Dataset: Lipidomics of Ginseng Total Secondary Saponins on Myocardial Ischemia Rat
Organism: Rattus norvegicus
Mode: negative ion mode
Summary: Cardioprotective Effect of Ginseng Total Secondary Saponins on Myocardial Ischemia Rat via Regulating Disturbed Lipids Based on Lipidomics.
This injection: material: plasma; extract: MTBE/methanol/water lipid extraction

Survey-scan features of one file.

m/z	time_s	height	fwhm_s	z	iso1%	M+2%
723.503	198	2.1e4	8	1	34	-
836.588	203	2.9e4	5	1	42	10
512.300	420	3.2e4	8	1	29	-
586.316	426	2.3e4	8	1	32	-
562.316	432	1.5e4	8	1	31	-
538.316	439	1.4e5	8	1	30	4
606.303	439	1.8e4	5	1	23	-
1031.636	439	1.0e4	7	1	54	-
478.295	439	8.9e3	7	-	-	-
555.306	439	7.8e3	8	-	-	-
619.290	441	1.5e4	7	1	31	-
581.322	449	1.1e4	5	-	-	-
1083.667	449	1.1e4	5	1	67	-
526.316	452	5.2e4	5	1	24	-
1069.652	452	8.3e3	5	-	-	-
853.578	454	1.6e4	15	1	47	-
741.497	454	1.3e4	15	1	21	-
612.331	457	2.9e5	5	1	32	5
680.318	457	1.4e4	5	1	26	-
581.321	457	1.4e4	11	1	33	-
632.318	458	3.7e4	12	1	31	-
1155.667	458	1.3e4	7	1	60	-
564.331	460	1.1e6	6	1	24	3
1083.665	460	7.8e4	6	1	56	20
504.310	460	2.5e4	10	1	29	-
554.302	460	8.8e3	6	-	-	-
1107.665	461	1.4e5	6	1	60	21
1131.664	461	9.9e4	6	1	64	23
723.503	461	3.9e4	10	1	32	7
528.310	462	3.3e4	5	1	29	-
836.588	462	2.0e4	18	1	45	18
588.330	463	1.4e6	9	1	29	4
656.318	463	4.0e4	10	1	28	5
578.302	463	1.1e4	10	1	25	42
605.321	464	1.6e4	11	1	27	-
1019.613	465	7.9e3	5	1	50	-
741.497	467	1.3e4	19	-	-	-
1059.666	468	2.4e4	8	1	61	21
713.474	469	3.2e4	36	1	36	35
853.578	469	1.7e4	17	1	42	-
826.559	470	1.6e4	21	1	48	32
552.331	470	1.2e4	10	1	33	-
1035.665	471	1.3e5	5	1	52	17
814.561	471	3.1e4	5	1	51	-
1103.654	471	1.1e4	7	1	61	-
614.347	474	4.2e4	7	1	30	-
740.493	474	3.7e4	17	-	-	-
565.335	475	7.5e3	4	-	-	-
820.518	479	1.3e4	7	1	42	-
608.318	481	6.0e4	26	1	27	-
557.321	481	2.7e4	17	1	29	-
1104.656	482	2.0e4	12	1	33	-
480.310	483	4.9e4	8	1	27	-
540.315	483	1.3e4	12	-	-	-
541.324	483	9.8e3	6	-	-	-
1025.636	483	7.9e3	13	1	61	-
1035.662	484	7.1e5	8	1	54	17
723.503	484	3.6e4	12	1	38	-
517.831	484	2.4e4	8	2	49	-
1085.680	484	2.0e4	12	1	51	-
540.330	486	1.9e6	11	1	22	2
1103.652	486	3.5e4	11	-	-	-
1052.654	486	1.2e4	13	1	54	-
530.302	487	1.4e4	5	1	30	30
1061.680	489	4.1e4	7	1	54	18
947.613	489	2.0e4	6	1	51	14
590.347	490	5.9e4	8	1	33	5
741.497	492	1.2e4	25	-	-	-
614.347	492	1.1e4	7	1	32	-
740.493	497	3.5e4	24	-	-	-
853.578	497	1.5e4	23	1	45	11
635.337	499	2.0e4	10	1	13	-
556.318	499	1.1e4	10	-	-	-
566.346	500	1.2e6	10	1	27	4
506.326	500	2.5e4	11	1	23	-
696.305	500	7.2e3	10	1	40	-
1087.698	501	1.1e5	8	1	61	21
1155.686	501	1.0e4	8	1	57	-
634.334	502	7.1e4	10	-	-	-
713.474	502	4.1e4	23	1	35	30
583.337	502	2.6e4	11	1	31	-
826.559	503	1.9e4	21	1	43	22
1047.703	504	8.0e3	9	1	69	-
526.352	505	3.8e4	7	1	28	-
478.295	507	7.2e3	7	-	-	-
524.337	508	9.3e3	7	1	36	16
616.363	509	1.3e4	7	1	42	-
554.347	516	2.1e5	7	1	26	3
622.334	516	1.5e4	8	1	30	-
1063.698	516	8.0e3	5	-	-	-
592.363	519	7.9e4	8	1	29	3
552.368	522	3.8e4	8	1	30	5
599.321	524	1.9e4	8	1	23	-
580.363	531	1.7e4	8	1	36	-
741.497	533	1.3e4	17	-	-	-
568.362	535	1.1e6	8	1	27	-
1091.730	535	1.0e5	5	1	61	20
715.471	535	1.3e4	16	1	38	-
698.321	535	8.3e3	8	1	33	-
740.494	536	3.0e4	16	-	-	-
714.478	536	1.3e4	16	-	-	-
1159.718	536	1.1e4	5	1	57	-
704.338	536	7.9e3	15	1	26	-
853.578	537	1.5e4	15	-	-	-
558.334	545	1.6e4	15	-	-	-
586.356	545	9.2e3	16	-	-	-
1159.716	546	3.1e4	9	1	46	21
508.341	547	8.3e4	10	1	22	-
568.361	548	3.0e6	9	1	27	4
1091.726	549	6.3e5	7	1	58	20
545.863	549	1.3e4	7	2	49	-
1108.717	549	1.1e4	10	1	58	-
723.503	550	4.3e4	13	1	37	10
794.592	550	8.4e3	5	-	-	-
1081.698	551	9.5e3	13	1	42	32
636.350	552	7.0e4	16	1	32	-
568.349	552	3.8e4	16	1	27	-
585.352	552	3.1e4	17	-	-	-
600.390	553	7.4e3	10	-	-	-
713.474	554	5.2e4	9	1	40	37
1003.675	554	3.5e4	6	1	58	17
826.559	554	2.6e4	9	1	53	33
480.310	554	2.2e4	9	1	22	-
740.493	555	4.1e4	12	1	40	9
853.578	555	2.0e4	10	1	51	13
1117.747	557	7.3e3	7	1	72	-
594.378	560	1.5e5	7	1	33	4
662.366	560	9.9e3	8	1	33	-
554.384	569	1.5e4	7	1	37	-
582.379	570	7.6e4	14	1	35	5
650.366	570	8.5e3	8	1	27	-
473.283	574	1.0e4	8	1	36	-
655.474	576	8.5e3	4	-	-	-
864.614	577	9.0e3	5	-	-	-
607.474	586	1.1e4	5	1	39	-
740.493	587	7.2e4	13	1	35	9
853.578	588	4.3e4	11	1	49	12
713.474	588	4.2e4	12	1	36	33
826.559	588	3.1e4	10	1	45	29
723.503	589	8.1e4	8	1	40	7
836.588	589	5.0e4	8	1	43	11
610.419	589	7.6e3	5	1	35	-
712.397	601	7.7e3	5	1	44	-
596.394	603	4.4e4	8	1	36	-
622.410	610	1.5e4	5	1	25	-
713.474	614	5.8e4	8	1	42	31
853.578	614	4.7e4	7	1	42	12
826.559	614	4.7e4	7	1	43	33
723.503	614	4.5e4	5	1	39	7
836.588	614	3.5e4	8	-	-	-
939.644	614	7.3e3	7	1	71	-
465.305	615	9.4e4	4	1	25	-
741.497	615	3.4e4	9	1	21	-
533.293	616	7.3e3	8	-	-	-
748.374	619	8.9e3	5	-	-	-
712.397	620	2.8e4	5	1	41	-
758.403	620	1.6e4	7	1	44	-
775.393	620	1.3e4	5	-	-	-
776.414	621	8.9e4	5	1	40	11
766.385	621	3.9e4	7	1	48	36
793.404	621	2.1e4	5	1	51	-
540.272	621	1.9e4	7	1	37	-
730.408	622	2.2e4	7	1	44	-
582.415	622	9.8e3	5	-	-	-
740.493	625	8.0e4	9	-	-	-
713.474	625	5.5e4	8	-	-	-
723.503	625	5.5e4	7	1	46	9
853.578	625	4.7e4	8	1	44	11
826.559	625	3.8e4	7	1	46	30
715.471	625	1.9e4	7	-	-	-
837.592	625	1.5e4	12	1	36	-
627.410	625	7.6e3	8	1	33	-
750.390	631	9.6e4	5	1	43	28
714.413	631	8.8e4	5	1	48	10
760.418	631	8.2e4	5	1	44	-
777.409	631	6.0e4	5	1	40	-
828.407	632	2.7e4	4	1	47	11
536.342	632	1.1e4	5	1	43	-
799.430	632	7.4e3	4	-	-	-
744.423	636	8.6e5	5	1	46	10
698.418	636	4.8e5	5	1	42	9
734.394	636	3.5e5	5	1	43	29
761.414	636	8.9e4	7	1	47	12
812.412	636	5.5e4	7	1	43	12
783.435	636	1.6e4	5	1	41	-
508.283	636	1.3e4	4	-	-	-
699.408	636	7.4e3	4	-	-	-
551.360	645	4.0e4	5	1	36	-
624.426	649	2.9e4	7	1	29	-
577.375	651	9.8e3	8	1	47	-
650.441	652	2.5e4	7	1	39	-
724.507	659	8.5e3	11	1	26	-
740.493	660	7.3e4	10	1	38	8
713.475	660	4.6e4	13	1	38	28
853.578	660	3.2e4	9	1	46	13
826.559	660	2.6e4	12	1	47	29
762.426	662	1.0e4	4	1	35	-
621.402	667	1.4e4	5	1	43	-
509.331	667	1.1e4	4	-	-	-
638.441	668	8.6e3	5	-	-	-
579.391	679	4.1e5	5	1	35	6
647.379	679	1.7e4	5	1	36	-
879.478	679	1.6e4	4	1	47	-
714.413	679	1.5e4	4	1	46	-
862.487	679	1.5e4	4	1	53	-
1159.794	679	1.3e4	4	-	-	-
852.459	679	9.3e3	4	-	-	-
637.349	679	7.9e3	5	1	30	-
605.407	682	1.7e4	7	1	44	-
652.457	685	4.2e4	5	1	28	-
678.472	687	8.5e3	4	1	45	-
564.345	695	3.6e4	5	1	30	-
761.546	699	1.4e4	4	1	39	-
872.547	703	8.3e3	5	1	58	-
719.535	704	3.3e4	5	1	40	-
709.506	704	1.3e4	3	-	-	-
574.452	704	1.1e4	4	-	-	-
564.345	704	8.9e3	4	-	-	-
830.499	705	4.1e4	5	1	68	20
738.509	705	3.3e4	5	1	49	10
531.351	705	3.1e4	4	-	-	-
855.504	705	1.8e4	4	1	41	-
723.419	705	8.4e3	4	1	39	-
607.422	706	4.3e5	5	1	34	6
675.410	706	3.1e4	4	1	45	-
939.644	706	2.7e4	8	1	49	29
665.381	706	1.9e4	4	1	32	-
819.567	706	1.8e4	5	1	80	-
725.434	706	1.2e4	5	1	58	38
629.404	706	1.1e4	3	-	-	-
752.454	706	9.9e3	4	1	55	-
743.397	706	8.3e3	8	-	-	-
713.474	707	1.9e5	11	1	37	29
826.559	707	1.8e5	10	1	42	26
740.493	707	1.8e5	11	1	33	7
853.578	707	1.1e5	10	1	45	10
735.522	707	5.1e4	4	1	44	29
670.418	707	1.7e4	4	-	-	-
857.520	707	1.3e4	4	1	42	-
714.509	707	1.3e4	4	1	44	-
643.399	707	1.3e4	3	-	-	-
966.664	707	1.0e4	10	1	51	-
822.530	707	8.7e3	5	-	-	-
685.529	707	8.2e3	5	-	-	-
745.550	708	2.0e5	7	1	40	10
813.538	708	1.9e4	7	1	45	-
762.541	708	1.4e4	5	-	-	-
724.507	708	9.6e3	12	-	-	-
627.410	709	1.0e4	16	-	-	-
898.562	711	5.6e4	5	1	51	15
848.546	711	4.4e4	7	1	50	12
881.520	713	5.3e4	5	1	49	13
798.531	715	4.4e4	5	1	49	15
818.556	715	8.8e3	5	-	-	-
600.391	716	1.4e4	26	-	-	-
771.567	716	9.6e3	5	1	41	-
774.530	717	7.4e4	5	1	42	10
733.551	717	4.4e4	5	1	40	11
836.546	718	1.7e4	5	1	53	-
942.550	718	1.6e4	5	1	54	-
864.533	718	1.1e4	5	1	46	23
891.552	718	9.1e3	5	-	-	-
874.561	719	3.8e5	5	1	51	13
925.508	719	2.5e4	5	1	57	-
437.280	719	1.3e4	5	2	51	-
900.577	719	1.2e4	4	1	63	-
892.533	719	9.5e3	7	1	48	-
857.518	720	7.6e5	5	1	46	12
824.546	720	1.3e5	9	1	48	-
428.760	720	2.5e4	5	2	54	-
800.546	722	2.0e5	7	1	47	12
833.520	722	1.5e5	7	1	42	11
763.562	722	1.2e4	5	-	-	-
868.533	722	1.2e4	7	1	48	-
883.535	724	1.8e5	7	1	48	13
826.560	726	5.9e5	4	1	44	11
812.545	726	4.7e4	5	1	55	-
894.549	726	2.6e4	4	1	54	-
413.280	726	2.0e4	4	2	40	-
816.532	726	1.4e4	5	1	55	-
843.551	726	8.9e3	7	-	-	-
766.540	726	8.2e3	4	1	39	-
859.536	727	8.0e4	4	1	49	14
850.560	729	2.2e6	5	1	50	13
425.281	729	6.2e4	6	2	54	-
788.546	729	5.3e4	6	1	45	43
918.550	729	3.3e4	9	1	52	-
840.533	729	2.8e4	6	1	49	29
425.286	729	1.9e4	5	2	48	-
867.552	729	1.6e4	14	1	58	-
851.603	730	8.1e3	5	-	-	-
747.566	731	1.7e6	6	1	43	8
871.536	731	4.7e4	6	1	51	10
687.546	731	3.9e4	6	1	38	-
815.554	731	3.4e4	6	1	44	14
737.537	731	1.7e4	7	1	54	36
635.453	732	3.4e4	5	1	42	-
764.557	732	1.8e4	6	1	40	-
909.551	733	3.2e5	4	1	47	15
876.577	733	2.3e5	5	1	52	13
750.530	733	2.8e4	5	-	-	-
740.493	733	2.4e4	4	1	40	-
814.562	733	1.2e4	5	-	-	-
828.551	733	9.8e3	10	-	-	-
773.582	734	7.9e4	4	1	48	11
902.593	734	2.5e4	4	-	-	-
762.509	734	2.0e4	4	-	-	-
776.546	735	7.8e4	5	1	45	10
894.549	736	6.0e4	4	1	50	-
816.532	736	3.5e4	4	1	50	37
413.285	736	2.8e4	4	2	42	-
766.540	736	2.5e4	6	1	41	-
843.551	736	2.4e4	4	1	34	-
826.560	737	3.3e6	5	1	49	11
413.280	737	9.0e4	5	2	56	-
749.584	737	9.3e3	4	-	-	-
827.588	737	7.7e3	5	-	-	-
911.567	738	5.7e4	6	1	52	-
827.541	738	1.6e4	5	-	-	-
835.535	738	1.4e4	6	1	50	-
953.539	738	8.9e3	3	-	-	-
885.549	739	3.5e6	5	1	49	13
442.775	739	1.0e5	6	2	57	-
442.781	739	3.1e4	5	2	47	-
864.576	739	1.2e4	6	1	52	-
886.484	739	7.9e3	6	-	-	-
742.540	740	2.7e4	6	-	-	-
804.546	740	1.2e4	5	-	-	-
802.560	741	2.2e6	6	1	42	10
401.280	741	6.8e4	6	2	50	-
885.524	741	2.9e4	5	-	-	-
792.533	741	2.0e4	9	1	45	24
401.285	741	1.9e4	5	2	35	-
852.576	742	3.6e5	13	1	52	14
861.550	742	1.5e5	5	1	47	14
870.548	743	3.4e4	9	1	46	-
761.582	743	8.7e3	5	-	-	-
819.551	744	1.6e4	9	1	37	-
764.546	744	1.3e4	5	-	-	-
810.530	744	1.3e4	6	1	42	-
426.288	744	1.2e4	9	2	43	-
862.598	744	1.1e4	6	1	72	-
768.556	744	1.1e4	5	-	-	-
414.293	744	7.9e3	5	-	-	-
920.565	744	7.5e3	7	-	-	-
828.576	745	8.8e5	6	1	47	11
414.288	745	3.2e4	6	2	47	-
896.564	745	2.5e4	6	1	52	-
818.548	745	1.4e4	6	-	-	-
746.514	746	3.2e4	5	1	58	18
714.509	746	3.0e4	4	1	33	-
764.525	746	1.3e4	5	-	-	-
760.515	746	8.3e3	9	1	56	-
887.566	747	3.8e5	5	1	51	14
840.576	747	1.9e5	4	1	49	14
810.566	747	6.1e4	4	1	49	-
911.567	747	5.8e4	4	1	49	15
790.561	747	2.3e4	5	1	53	-
772.529	747	1.7e4	4	1	38	-
740.494	747	1.4e4	18	-	-	-
443.782	747	1.3e4	5	-	-	-
851.629	747	9.4e3	4	1	45	-
866.592	748	1.6e4	9	1	50	-
878.591	749	1.9e6	6	1	49	12
812.582	749	9.3e4	7	1	53	12
439.296	749	5.6e4	6	2	60	-
946.580	750	5.6e4	6	1	55	18
868.564	750	3.3e4	6	1	54	26
895.582	750	2.1e4	7	1	44	-
439.302	750	1.7e4	6	2	45	-
880.573	750	9.4e3	7	-	-	-
816.576	751	1.1e5	6	1	49	18
838.598	751	8.6e4	5	1	50	12
904.607	751	2.1e4	6	1	48	-
899.566	751	1.1e4	8	1	51	-
788.582	753	2.9e4	4	1	50	-
714.478	753	2.5e4	13	-	-	-
715.472	753	1.7e4	12	1	34	-
786.567	753	1.3e4	5	-	-	-
803.197	753	8.6e3	3	-	-	-
778.560	754	5.1e5	4	1	39	10
775.598	754	1.7e5	5	1	45	10
913.582	754	1.0e5	4	1	50	13
722.514	754	5.6e4	4	1	39	-
846.548	754	1.8e4	3	-	-	-
864.613	754	9.5e3	7	1	47	-
842.593	755	2.1e4	5	1	47	14
748.530	755	2.0e4	7	1	42	-
790.540	755	1.6e4	4	1	44	-
814.598	755	1.2e4	4	-	-	-
794.548	755	1.1e4	4	-	-	-
795.552	755	8.8e3	4	-	-	-
870.580	755	8.5e3	5	-	-	-
804.576	756	6.3e5	7	1	48	12
880.609	756	3.0e5	4	1	52	14
872.565	756	2.1e4	4	-	-	-
402.288	756	1.9e4	7	-	-	-
801.614	756	1.3e4	4	1	47	-
440.304	756	9.0e3	3	-	-	-
922.581	757	3.9e4	8	1	57	15
